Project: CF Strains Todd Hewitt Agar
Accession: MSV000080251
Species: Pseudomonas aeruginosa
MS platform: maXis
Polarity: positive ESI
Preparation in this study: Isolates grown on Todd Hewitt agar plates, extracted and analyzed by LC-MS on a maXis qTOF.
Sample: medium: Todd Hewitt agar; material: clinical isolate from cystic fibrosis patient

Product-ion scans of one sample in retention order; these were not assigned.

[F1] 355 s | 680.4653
(78.8859, 30); (116.0655, 22); (136.9212, 30); (138.9946, 23); (154.0459, 21); (232.1199, 33); (243.9735, 28); (253.0835, 23); (266.1608, 24); (274.9730, 21); (276.1842, 25); (292.1643, 22); (304.8129, 26); (327.0850, 22); (329.8953, 27); (335.9928, 30); (343.0108, 31); (349.0124, 20); (379.9093, 20); (390.1329, 42); (412.8997, 19); (426.8139, 20); (427.2411, 20); (433.9775, 21); (443.0776, 22); (452.0396, 20); (462.1506, 35); (472.4987, 19); (480.0388, 22); (486.0945, 25); (487.9810, 20); (507.1989, 35); (512.8287, 22); (526.9386, 20); (536.0404, 20); (680.4601, 100)

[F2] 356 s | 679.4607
(134.9972, 9); (149.0099, 8); (158.0138, 9); (158.9247, 12); (166.9734, 8); (173.1247, 8); (178.9935, 7); (187.0776, 7); (188.9639, 7); (191.0492, 15); (191.1179, 7); (214.9817, 11); (250.9563, 7); (256.1794, 10); (288.8301, 11); (294.7181, 9); (307.0798, 8); (318.9140, 8); (355.1556, 11); (383.2603, 10); (386.0910, 9); (420.0803, 7); (424.4758, 7); (437.1885, 8); (448.9633, 9); (503.1996, 8); (504.9760, 8); (507.4941, 7); (515.5104, 10); (544.0274, 8); (558.2754, 8); (586.1202, 7); (594.9752, 9); (672.2967, 8); (677.0020, 7); (679.4619, 100)

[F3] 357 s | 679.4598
(101.0978, 8); (131.0061, 11); (176.0800, 11); (184.9440, 12); (198.0812, 7); (244.1692, 7); (245.1082, 8); (275.0720, 7); (298.9413, 8); (337.0286, 7); (347.2136, 7); (348.9159, 8); (352.9565, 6); (356.2245, 6); (410.0006, 7); (411.2373, 11); (424.2674, 7); (435.9968, 7); (450.4899, 7); (465.0185, 7); (466.9624, 7); (470.9272, 8); (478.9333, 9); (480.9889, 9); (500.8305, 9); (517.0377, 8); (523.0534, 7); (565.0413, 8); (569.2833, 7); (591.8619, 12); (615.0276, 8); (617.0161, 9); (637.8746, 10); (652.3503, 7); (677.3478, 8); (679.4603, 100)

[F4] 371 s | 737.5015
(82.9448, 13); (104.9414, 9); (130.9970, 12); (134.9975, 14); (137.8534, 13); (174.8951, 11); (175.0266, 10); (177.0443, 14); (178.0190, 15); (273.1074, 11); (313.9743, 10); (323.3088, 10); (365.0813, 9); (365.1231, 12); (366.1152, 11); (370.9313, 9); (405.2407, 13); (435.9472, 9); (437.1922, 75); (438.2050, 39); (438.2622, 11); (441.9322, 11); (448.9219, 12); (454.1685, 10); (491.1263, 13); (491.9196, 12); (519.0831, 9); (564.5220, 10); (577.0411, 11); (587.9514, 12); (597.1942, 11); (611.9998, 10); (638.9499, 9); (640.9263, 13); (647.1467, 10); (737.5014, 100)

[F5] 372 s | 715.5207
(56.9544, 14); (109.0248, 15); (117.0935, 30); (154.0361, 17); (175.1291, 14); (201.1230, 11); (203.0503, 10); (233.1783, 10); (247.0137, 10); (255.9953, 12); (268.8923, 16); (282.2779, 41); (284.2780, 12); (299.3073, 100); (300.3127, 27); (301.1074, 13); (301.1591, 11); (324.2154, 13); (349.2690, 11); (358.8936, 15); (418.1884, 15); (431.0714, 10); (437.2806, 15); (438.1895, 34); (438.2539, 15); (465.0230, 12); (492.1445, 10); (496.1615, 11); (520.9372, 12); (535.0150, 10); (573.0178, 13); (593.2656, 11); (633.9749, 11); (644.9739, 10); (647.4957, 11); (715.5209, 11)

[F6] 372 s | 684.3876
(151.0164, 11); (184.0746, 10); (201.1286, 10); (229.1163, 12); (235.0155, 13); (239.0401, 9); (270.1848, 100); (271.0186, 11); (271.1860, 20); (271.2314, 11); (272.2001, 20); (296.9547, 8); (304.1506, 12); (310.0870, 15); (326.2122, 9); (346.2032, 9); (355.2274, 9); (396.8606, 10); (409.3450, 9); (430.4938, 12); (437.1962, 38); (438.1967, 17); (473.9868, 8); (491.1396, 8); (498.9995, 9); (510.0732, 9); (513.0002, 8); (516.8481, 9); (554.9838, 9); (559.1409, 8); (581.3326, 8); (581.9655, 11); (589.4949, 9); (622.9860, 11); (659.8563, 10); (682.4436, 9)

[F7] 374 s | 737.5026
(135.0019, 9); (135.1174, 13); (140.9655, 11); (162.0981, 12); (173.0385, 13); (184.9467, 10); (185.1278, 9); (188.9695, 11); (203.0501, 9); (233.1751, 10); (247.0719, 9); (248.0738, 10); (323.3494, 10); (327.1712, 11); (331.2435, 16); (333.1674, 8); (348.1995, 11); (360.1032, 10); (377.9280, 11); (437.0973, 10); (437.1896, 29); (438.1989, 19); (447.9532, 10); (460.9377, 10); (470.3276, 10); (480.0082, 11); (483.1318, 9); (492.1176, 11); (557.3649, 11); (571.8187, 9); (581.0541, 11); (583.0396, 12); (626.9412, 9); (628.0368, 11); (651.9694, 9); (737.4988, 100)

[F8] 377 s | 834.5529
(102.8684, 1); (129.0497, 1); (149.1434, 1); (215.2034, 1); (237.9745, 1); (243.2567, 1); (248.7286, 1); (292.1671, 23); (293.1678, 4); (294.1817, 100); (295.1845, 20); (296.1859, 2); (297.1977, 2); (310.1766, 4); (311.1767, 2); (312.1919, 5); (424.7505, 1); (425.7660, 2); (426.2613, 1); (427.2739, 1); (562.3569, 2); (563.3541, 2); (564.3571, 2); (565.3732, 5); (566.3815, 2); (616.6751, 1)

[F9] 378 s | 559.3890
(80.9080, 5); (149.0221, 5); (154.8933, 4); (160.1023, 4); (176.0641, 4); (187.1321, 4); (200.1513, 4); (233.1539, 4); (239.1198, 4); (258.1114, 4); (262.1383, 5); (270.1834, 15); (271.0315, 4); (271.1887, 13); (272.1555, 5); (272.1998, 100); (272.9922, 4); (273.1498, 5); (273.2024, 25); (280.9920, 4); (288.1948, 89); (288.2596, 5); (289.1987, 17); (290.2036, 6); (291.1899, 4); (292.1629, 12); (292.2085, 4); (294.1817, 9); (301.1313, 4); (337.0030, 4); (339.0021, 4); (397.0106, 4); (436.1835, 4); (455.0794, 4); (455.2915, 5); (465.9104, 4)

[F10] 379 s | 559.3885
(151.0064, 5); (161.7996, 6); (162.0576, 5); (163.9917, 5); (185.0737, 5); (200.7789, 5); (207.1725, 6); (229.8660, 5); (261.8165, 6); (270.1834, 34); (270.2279, 6); (271.1857, 13); (272.2007, 100); (272.2593, 11); (273.2037, 20); (274.2068, 8); (279.0824, 6); (288.1943, 99); (288.2697, 5); (289.1971, 28); (292.1658, 21); (294.1812, 20); (294.9981, 5); (310.1719, 6); (316.9965, 6); (317.0743, 8); (337.2073, 5); (343.1507, 5); (359.2662, 6); (363.9044, 5); (378.9837, 6); (400.1859, 5); (422.9865, 5); (434.2218, 5); (450.8442, 5); (464.1956, 5)

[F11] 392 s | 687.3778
(97.0693, 9); (130.9993, 9); (133.0849, 9); (157.1506, 8); (289.1921, 8); (302.1258, 9); (317.1421, 18); (317.2021, 10); (323.1525, 10); (332.9428, 8); (335.1487, 27); (335.1955, 8); (336.1570, 9); (353.1617, 33); (368.4124, 12); (372.2188, 11); (394.9501, 8); (409.0916, 9); (409.1901, 100); (410.1978, 19); (411.1914, 8); (413.4213, 8); (432.2402, 8); (434.2180, 8); (437.2598, 9); (438.6534, 9); (467.1646, 10); (480.7363, 11); (487.2483, 8); (521.5952, 10); (593.1881, 9); (595.3226, 15); (596.3353, 8); (597.0920, 11); (616.0587, 9); (685.3079, 8)

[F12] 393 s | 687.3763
(84.0784, 12); (97.1124, 9); (149.0101, 8); (149.0416, 10); (151.0090, 11); (196.1221, 10); (262.0549, 9); (317.0641, 9); (335.1562, 36); (336.1543, 17); (336.1863, 9); (353.1602, 33); (354.1702, 11); (371.2108, 10); (407.2281, 9); (409.1879, 100); (410.0894, 9); (410.1896, 36); (410.2504, 12); (410.8444, 8); (411.1908, 18); (413.1021, 10); (413.1950, 16); (413.2718, 8); (423.8828, 10); (456.2298, 8); (494.7544, 10); (500.1014, 11); (506.1389, 8); (508.2476, 8); (556.1646, 8); (575.0039, 12); (578.9529, 8); (595.3370, 9); (599.1098, 8); (685.2924, 7)

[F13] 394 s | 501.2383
(95.0838, 14); (120.0789, 18); (149.0368, 10); (173.0936, 10); (179.0097, 10); (181.0903, 10); (194.0646, 13); (201.0215, 12); (209.0857, 14); (220.1043, 11); (226.0633, 16); (233.1389, 15); (239.0800, 10); (249.9122, 10); (269.0097, 10); (283.3431, 11); (301.1833, 14); (308.1333, 11); (317.1349, 54); (317.1754, 15); (318.1411, 21); (319.1489, 11); (335.1517, 100); (335.6653, 10); (336.1578, 33); (337.0872, 12); (338.6987, 12); (352.9194, 11); (353.1598, 93); (354.1681, 19); (355.1637, 10); (367.9814, 14); (407.1759, 12); (408.1754, 12); (409.1893, 61); (410.1869, 11)

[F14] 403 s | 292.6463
(82.9720, 17); (136.9353, 15); (154.9345, 11); (156.0783, 10); (156.1727, 15); (159.0685, 30); (161.1278, 11); (166.0732, 14); (167.9074, 12); (172.0739, 15); (173.0988, 13); (177.0813, 11); (180.9512, 14); (183.0702, 24); (184.0736, 21); (189.1692, 11); (195.9245, 11); (197.0841, 16); (203.1098, 14); (210.0868, 31); (210.1189, 10); (210.9627, 16); (212.1061, 12); (221.0314, 16); (224.9230, 12); (226.1201, 15); (230.9948, 12); (231.1429, 12); (233.1568, 21); (243.0121, 16); (244.9808, 11); (249.1854, 100); (249.2370, 17); (250.1844, 13); (259.1666, 16); (290.2783, 14)

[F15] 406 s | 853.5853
(117.0895, 12); (117.1067, 10); (151.0080, 15); (158.9851, 8); (173.1224, 10); (211.1432, 8); (233.1693, 11); (264.9236, 8); (292.2462, 13); (316.8589, 8); (350.3101, 9); (406.1377, 8); (408.3080, 7); (432.1247, 13); (437.2017, 9); (455.1817, 10); (463.9520, 9); (483.2722, 12); (492.2020, 8); (554.1319, 7); (614.1411, 8); (627.2656, 11); (654.6835, 9); (663.6919, 12); (669.3116, 8); (720.1069, 9); (721.0034, 8); (752.1646, 8); (760.0798, 12); (763.4377, 8); (799.0295, 8); (808.0174, 13); (808.9971, 14); (843.0800, 9); (849.6647, 11); (853.5814, 100)

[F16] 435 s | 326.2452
(95.0489, 9); (107.0309, 12); (109.1057, 11); (112.0847, 11); (130.0635, 9); (152.8418, 10); (156.0808, 12); (159.0677, 41); (160.0446, 9); (160.0747, 13); (161.0799, 24); (170.0607, 12); (172.0743, 58); (173.0801, 10); (179.1320, 7); (184.0751, 24); (185.0814, 12); (186.0948, 8); (186.1165, 12); (187.0969, 13); (198.0930, 40); (199.0995, 11); (200.1008, 14); (201.1088, 8); (212.1119, 10); (213.1050, 11); (217.0360, 15); (237.0984, 12); (242.1513, 10); (250.9755, 13); (268.1723, 8); (298.2235, 9); (301.8943, 13); (310.3145, 11); (324.2268, 30); (326.2467, 100)

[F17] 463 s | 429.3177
(86.0972, 10); (97.0653, 7); (107.0103, 4); (131.0014, 6); (132.1644, 7); (159.1153, 9); (162.0475, 8); (168.0851, 5); (170.0962, 9); (171.9654, 4); (182.1242, 9); (183.0644, 7); (184.9710, 6); (215.0460, 5); (223.0425, 9); (253.0708, 11); (283.8986, 6); (300.9484, 9); (304.1815, 5); (311.2921, 5); (313.1960, 5); (316.1935, 5); (320.1082, 4); (321.2152, 5); (327.0759, 7); (357.2306, 7); (391.1111, 6); (402.1289, 8); (407.7293, 5); (413.2714, 5); (429.3183, 100)

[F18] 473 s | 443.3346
(95.1031, 17); (129.1040, 13); (140.0654, 11); (162.1310, 11); (172.0332, 10); (175.0474, 12); (182.1269, 6); (185.0494, 7); (186.1110, 11); (206.0810, 7); (209.0711, 8); (209.1315, 11); (224.2584, 11); (253.1942, 7); (253.8209, 7); (262.2091, 9); (282.8846, 10); (288.1313, 11); (298.1718, 8); (299.2472, 10); (300.2798, 9); (319.7455, 12); (341.3193, 8); (347.9844, 7); (353.2365, 9); (441.4095, 6); (441.5223, 7); (443.3355, 100)

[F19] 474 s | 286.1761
(58.0381, 9); (79.9720, 10); (129.0069, 7); (130.0634, 7); (130.0884, 7); (132.0456, 10); (143.0716, 11); (146.0598, 40); (147.0661, 37); (158.0613, 20); (160.0444, 9); (163.0816, 7); (167.1457, 10); (174.0520, 12); (175.0615, 100); (176.0674, 21); (186.0540, 15); (187.0614, 20); (188.0679, 36); (189.0718, 7); (190.0861, 9); (200.0667, 9); (202.0854, 10); (207.0496, 9); (214.1200, 8); (226.2455, 7); (242.1264, 9); (271.2148, 11); (284.0728, 9); (284.3340, 15)

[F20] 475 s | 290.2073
(91.0528, 16); (116.0441, 9); (133.0529, 12); (142.0676, 12); (146.0641, 12); (147.0436, 8); (147.0669, 30); (148.0675, 10); (159.0759, 12); (162.0526, 9); (168.0773, 12); (174.0481, 9); (175.0619, 54); (176.0615, 42); (186.9799, 13); (188.0700, 26); (189.0763, 14); (190.0642, 11); (191.0823, 5); (200.1063, 8); (203.1351, 9); (217.1003, 14); (217.8654, 12); (219.1172, 9); (232.1139, 10); (286.1741, 10); (288.1949, 100); (288.2461, 10); (290.2087, 12)

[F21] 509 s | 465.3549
(102.0917, 8); (135.1222, 4); (164.9428, 8); (176.0633, 13); (184.9468, 5); (185.0414, 6); (194.8990, 8); (201.1821, 8); (222.8824, 6); (236.1236, 8); (240.9155, 6); (250.1762, 4); (295.9997, 4); (299.7807, 6); (301.0728, 5); (311.2879, 14); (312.2998, 5); (332.8847, 5); (334.2790, 5); (353.2288, 5); (353.7526, 6); (354.2429, 11); (356.6525, 5); (359.2929, 5); (368.3600, 13); (380.9720, 7); (394.3617, 6); (417.9486, 5); (446.1631, 3); (447.9494, 4); (448.3324, 7); (461.3222, 5); (463.2542, 4); (463.3012, 10); (463.3783, 6); (465.3543, 100)

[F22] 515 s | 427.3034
(97.1163, 11); (133.9854, 8); (140.9539, 6); (142.9078, 4); (176.0301, 7); (176.0643, 8); (185.8808, 5); (189.0107, 7); (205.9072, 7); (206.0784, 7); (217.1972, 6); (267.0797, 10); (284.0899, 9); (295.1591, 10); (299.2682, 9); (301.1075, 5); (302.1570, 6); (311.2609, 8); (311.2855, 10); (324.3193, 5); (324.8995, 9); (327.2867, 8); (335.0428, 8); (341.3087, 9); (365.9404, 5); (371.1573, 6); (385.1704, 8); (385.2211, 5); (403.2105, 6); (403.2624, 6); (409.0355, 8); (422.8481, 4); (425.1691, 9); (425.2883, 100); (427.3018, 30)

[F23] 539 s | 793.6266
(81.0189, 9); (107.0617, 8); (108.0410, 9); (110.0192, 9); (122.0607, 8); (123.0664, 14); (136.0759, 8); (150.0870, 18); (164.1064, 8); (165.1113, 8); (179.1240, 9); (190.2424, 9); (192.1317, 13); (206.1516, 26); (219.1615, 8); (220.1642, 23); (221.1739, 46); (222.1839, 8); (223.1805, 8); (235.9977, 9); (236.1623, 14); (240.0800, 9); (249.1710, 16); (250.1782, 100); (251.1780, 12); (266.1700, 52); (362.3030, 12); (408.3026, 11); (410.3106, 11); (498.6751, 10); (551.3224, 9); (552.3279, 10); (608.3951, 9); (663.4435, 9); (664.4462, 9); (790.6501, 8)

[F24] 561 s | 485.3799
(175.0316, 13); (184.8926, 7); (211.0274, 10); (255.1560, 10); (269.9395, 8); (344.8209, 12); (345.6964, 6); (356.9338, 11); (371.2449, 12); (403.7570, 5); (414.2581, 8); (468.3465, 8); (485.3804, 100)

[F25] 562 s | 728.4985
(99.0773, 3); (117.0908, 7); (120.0070, 3); (123.1149, 3); (146.1051, 3); (158.1214, 3); (175.1265, 3); (189.9273, 3); (194.9950, 3); (223.9223, 3); (235.1678, 3); (244.1227, 3); (252.8781, 3); (263.1282, 3); (273.1796, 4); (302.1327, 3); (333.3528, 3); (353.3040, 3); (383.1596, 3); (573.5555, 3); (591.5359, 23); (598.0640, 3); (655.4565, 3); (669.4245, 3); (685.4360, 100); (685.5305, 4); (686.4355, 55); (687.0211, 4); (687.4380, 13); (688.4622, 4); (689.3365, 3); (703.4465, 3); (705.4742, 3); (725.8258, 3); (726.5225, 3); (728.4877, 7)

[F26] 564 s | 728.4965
(117.0885, 4); (137.1030, 3); (140.0704, 3); (144.0771, 3); (185.8891, 3); (186.1230, 3); (191.9135, 2); (195.0135, 3); (204.1227, 2); (215.1390, 3); (233.1743, 3); (235.1742, 3); (244.1648, 3); (291.0831, 3); (291.2142, 3); (310.1329, 3); (330.2030, 3); (369.7993, 2); (414.2670, 3); (424.7309, 3); (448.2446, 3); (472.9967, 3); (519.9764, 3); (523.4909, 2); (552.5010, 3); (591.5375, 24); (592.5366, 6); (595.2969, 2); (665.4554, 2); (685.4364, 100); (686.4410, 45); (687.4409, 10); (688.4935, 3); (705.4699, 4); (726.5233, 2); (728.4962, 10)

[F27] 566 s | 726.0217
(105.0699, 3); (114.9889, 3); (164.0074, 3); (175.1333, 5); (186.1221, 8); (186.1820, 3); (203.1256, 3); (215.1413, 4); (233.1726, 3); (244.1634, 4); (268.8601, 3); (273.1922, 3); (273.6944, 3); (291.0515, 3); (294.1289, 3); (516.1757, 4); (551.5107, 9); (591.3024, 3); (593.3295, 3); (602.9853, 3); (607.3976, 3); (608.3887, 3); (636.7117, 3); (663.4455, 5); (664.4528, 7); (677.4373, 3); (685.4363, 100); (685.5186, 10); (686.4380, 63); (686.5369, 3); (687.4410, 11); (688.4582, 4); (704.4522, 3); (723.4304, 4); (723.5474, 3); (724.4368, 3)

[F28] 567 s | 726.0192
(117.0864, 7); (157.0984, 4); (175.0294, 3); (175.1339, 4); (186.1281, 4); (187.1243, 4); (200.1208, 4); (215.1421, 4); (233.1733, 9); (244.1595, 11); (262.1775, 4); (265.1860, 4); (284.8076, 4); (302.2057, 4); (326.8089, 4); (368.2793, 3); (397.1780, 4); (406.1982, 3); (448.2951, 4); (464.3208, 4); (487.1479, 3); (497.3124, 3); (537.4738, 4); (552.5098, 4); (553.5018, 4); (562.6254, 4); (591.3891, 3); (607.3796, 5); (663.4499, 5); (675.1416, 3); (685.4364, 100); (685.5125, 7); (685.7466, 4); (686.4385, 50); (687.4434, 14); (724.4269, 5)

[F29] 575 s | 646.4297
(80.9455, 12); (87.0424, 15); (107.0865, 11); (115.0868, 12); (121.1028, 13); (130.1611, 13); (149.0513, 11); (177.0890, 13); (179.1108, 13); (192.1446, 12); (206.1382, 14); (216.0996, 12); (223.0932, 20); (231.0975, 12); (237.1046, 11); (241.1111, 11); (261.1096, 13); (262.1463, 19); (278.1370, 11); (278.2133, 12); (280.1582, 22); (284.8060, 15); (373.1898, 11); (390.2274, 11); (403.1917, 17); (403.2213, 21); (422.1737, 12); (523.3902, 11); (527.6968, 12); (529.9643, 13); (532.2870, 11); (551.1175, 11); (586.4154, 24); (602.3791, 11); (642.9308, 15); (646.4270, 100)

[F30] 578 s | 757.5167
(115.0804, 27); (117.0907, 100); (118.0897, 33); (119.0942, 37); (157.1032, 36); (157.1232, 30); (158.1265, 31); (164.0072, 65); (175.1304, 56); (186.1248, 32); (187.1214, 46); (195.0040, 63); (223.0962, 27); (233.1743, 34); (234.1751, 29); (245.1831, 32); (273.1879, 34); (292.9636, 28); (335.2101, 28); (365.1155, 30); (447.8022, 27); (461.2796, 27); (499.0928, 38); (516.3376, 29); (566.5075, 61); (566.5880, 32); (592.5444, 29); (613.5056, 43); (614.5351, 33); (617.5481, 81); (663.4440, 42); (753.4587, 30); (754.5408, 87); (755.4611, 31); (755.5350, 97); (755.6091, 41)

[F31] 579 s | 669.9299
(87.0407, 16); (101.0958, 18); (107.9645, 24); (117.0904, 19); (141.0741, 17); (145.0903, 22); (197.0863, 19); (200.1266, 25); (203.1277, 36); (211.1342, 20); (229.1431, 34); (236.1656, 17); (262.1705, 17); (267.1606, 17); (283.2726, 18); (301.1623, 19); (338.1607, 24); (343.1212, 17); (359.2110, 17); (359.2662, 19); (360.2019, 17); (393.0084, 19); (415.2347, 19); (415.3634, 17); (417.2373, 17); (445.3191, 18); (454.7317, 17); (457.1129, 17); (476.2916, 16); (612.9044, 17); (653.4568, 32); (660.6371, 16); (667.3784, 20); (667.9537, 19); (668.1336, 19); (669.9298, 100)

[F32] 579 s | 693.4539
(63.9181, 9); (87.0424, 11); (103.0378, 9); (107.0864, 8); (176.1353, 10); (184.8926, 9); (186.0269, 11); (206.1381, 11); (210.1129, 8); (220.0923, 9); (227.1254, 10); (268.8366, 12); (286.1775, 12); (311.1764, 10); (336.1385, 10); (359.2285, 9); (387.2443, 10); (397.3515, 9); (410.1574, 8); (412.2778, 11); (431.1700, 8); (437.2134, 9); (438.2119, 18); (469.3279, 9); (498.2976, 8); (505.3478, 14); (541.4388, 10); (551.4993, 9); (562.4498, 8); (624.5841, 10); (630.5651, 11); (675.0885, 8); (684.6934, 8); (690.4064, 9); (691.4533, 27); (693.4550, 100)

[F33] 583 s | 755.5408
(80.9492, 49); (95.0895, 41); (99.0792, 37); (117.0901, 68); (120.9649, 42); (132.1012, 100); (136.0991, 39); (139.1682, 40); (145.0880, 47); (157.1031, 84); (175.1340, 62); (186.1214, 46); (194.9978, 68); (197.1115, 47); (215.1404, 87); (233.1712, 59); (240.8846, 44); (244.1599, 39); (273.2189, 42); (274.1891, 51); (287.1806, 41); (288.2766, 46); (334.1662, 50); (360.2543, 44); (360.7525, 47); (410.2220, 43); (437.8834, 42); (448.3112, 39); (477.2902, 39); (563.5103, 70); (566.5072, 41); (598.8662, 40); (618.5358, 72); (737.5291, 39); (752.4907, 51); (755.5340, 53)

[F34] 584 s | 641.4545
(87.0424, 11); (98.9803, 11); (133.0642, 11); (135.8858, 13); (171.0699, 11); (180.1018, 11); (216.1466, 13); (217.1238, 17); (234.1517, 16); (235.1353, 18); (251.1266, 12); (260.1693, 13); (263.1501, 11); (280.1550, 54); (280.1843, 11); (281.1502, 14); (284.2505, 11); (289.1902, 15); (298.1653, 20); (302.2084, 13); (317.1835, 28); (335.1955, 22); (336.1424, 11); (336.1976, 11); (414.2502, 12); (417.2928, 11); (443.3206, 11); (474.2723, 11); (477.3178, 100); (478.1245, 11); (529.3179, 13); (581.4260, 12); (584.3918, 18); (639.3652, 16); (639.4260, 14); (641.4502, 38)

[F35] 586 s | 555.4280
(107.0515, 12); (110.0546, 12); (130.9356, 14); (157.8191, 13); (162.0527, 13); (162.1242, 25); (176.0669, 12); (180.0431, 12); (181.1260, 13); (181.9446, 12); (190.1190, 25); (206.1106, 20); (219.1262, 13); (234.1112, 14); (236.1266, 61); (252.1226, 53); (254.1366, 47); (279.1605, 24); (301.1368, 13); (303.1607, 15); (386.2267, 12); (391.2785, 100); (392.2832, 34); (393.2903, 11); (413.2791, 14); (443.2810, 13); (446.2520, 32); (448.2789, 14); (460.1743, 12); (498.3570, 16); (500.3626, 14); (535.4839, 14); (552.3242, 12); (553.2709, 12); (553.3554, 14); (553.3876, 14)

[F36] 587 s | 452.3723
(95.0818, 3); (119.0833, 3); (121.0655, 5); (136.1113, 13); (137.1121, 5); (138.1032, 3); (150.0900, 12); (155.1051, 5); (164.1072, 5); (165.9810, 3); (170.9996, 6); (173.8424, 3); (175.1501, 4); (182.1226, 4); (189.0130, 9); (192.0977, 4); (200.1992, 3); (210.1044, 7); (225.0839, 4); (247.7890, 4); (256.0969, 3); (300.1559, 4); (301.0521, 4); (301.1383, 41); (302.1417, 9); (308.3007, 3); (313.1716, 4); (404.8885, 4); (413.0090, 4); (413.2652, 100); (413.3403, 4); (414.2677, 15); (415.1165, 3); (415.2907, 3); (437.4135, 3); (448.2902, 4)

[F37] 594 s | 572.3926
(82.9412, 18); (97.0986, 22); (138.0588, 18); (151.1091, 17); (175.1211, 18); (177.0824, 19); (180.1044, 15); (180.9110, 17); (184.8847, 17); (185.9050, 16); (202.1215, 31); (211.0997, 15); (220.1293, 31); (222.1706, 16); (242.8539, 17); (248.0814, 24); (248.1280, 36); (260.1619, 31); (266.1363, 62); (267.1394, 21); (317.1675, 31); (332.2343, 21); (359.2269, 21); (400.2419, 20); (433.3566, 18); (453.3255, 18); (460.2675, 19); (461.2621, 21); (461.2912, 36); (462.2703, 22); (496.3295, 16); (512.3770, 35); (553.9209, 16); (570.2465, 18); (570.4282, 31); (572.3938, 100)

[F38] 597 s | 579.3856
(87.0440, 14); (89.0625, 16); (134.0865, 10); (145.0903, 11); (148.0385, 10); (149.0973, 10); (159.1279, 12); (179.0654, 9); (195.0987, 10); (224.0650, 13); (234.1049, 11); (246.8292, 10); (248.8634, 10); (249.1646, 9); (253.0803, 9); (271.1166, 9); (275.0917, 9); (313.1925, 9); (313.7909, 10); (314.2524, 9); (339.1815, 10); (340.1524, 12); (393.1819, 9); (410.1736, 9); (411.2051, 12); (429.4135, 9); (465.2557, 18); (466.2440, 10); (467.2615, 22); (521.3089, 9); (523.3287, 18); (559.3566, 10); (576.4582, 10); (577.3652, 33); (577.5087, 10); (579.3883, 100)

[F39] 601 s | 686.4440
(87.0405, 33); (88.0449, 35); (90.9788, 37); (115.0718, 33); (154.0829, 37); (175.1329, 37); (186.1300, 41); (190.8980, 63); (208.9073, 43); (226.9577, 33); (229.1458, 43); (233.1781, 34); (239.9905, 30); (252.0883, 34); (265.1111, 31); (290.8202, 34); (302.2051, 37); (324.7916, 31); (341.2055, 35); (341.3413, 34); (359.2097, 36); (380.2736, 31); (394.2350, 31); (411.2573, 33); (423.2766, 35); (438.7864, 42); (457.3340, 30); (479.3291, 35); (512.4371, 31); (578.4407, 42); (588.3848, 34); (648.4920, 39); (667.5377, 48); (683.4434, 48); (684.4356, 50); (686.4408, 100)

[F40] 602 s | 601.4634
(162.0476, 5); (168.0337, 8); (183.9452, 6); (190.1219, 8); (205.0466, 8); (205.1576, 6); (226.1142, 5); (249.1868, 8); (258.1499, 5); (261.2285, 5); (273.9458, 6); (291.7841, 6); (307.2197, 7); (314.2140, 5); (323.3033, 5); (327.1932, 7); (336.1827, 7); (343.2248, 8); (352.8037, 6); (363.0445, 5); (372.1652, 7); (387.2448, 5); (399.2166, 7); (422.2555, 5); (429.2944, 5); (433.3528, 6); (434.7278, 6); (467.3237, 7); (471.0829, 5); (493.2698, 6); (497.3135, 6); (582.7715, 7); (598.2392, 7); (598.3900, 6); (599.4116, 5); (601.4619, 100)
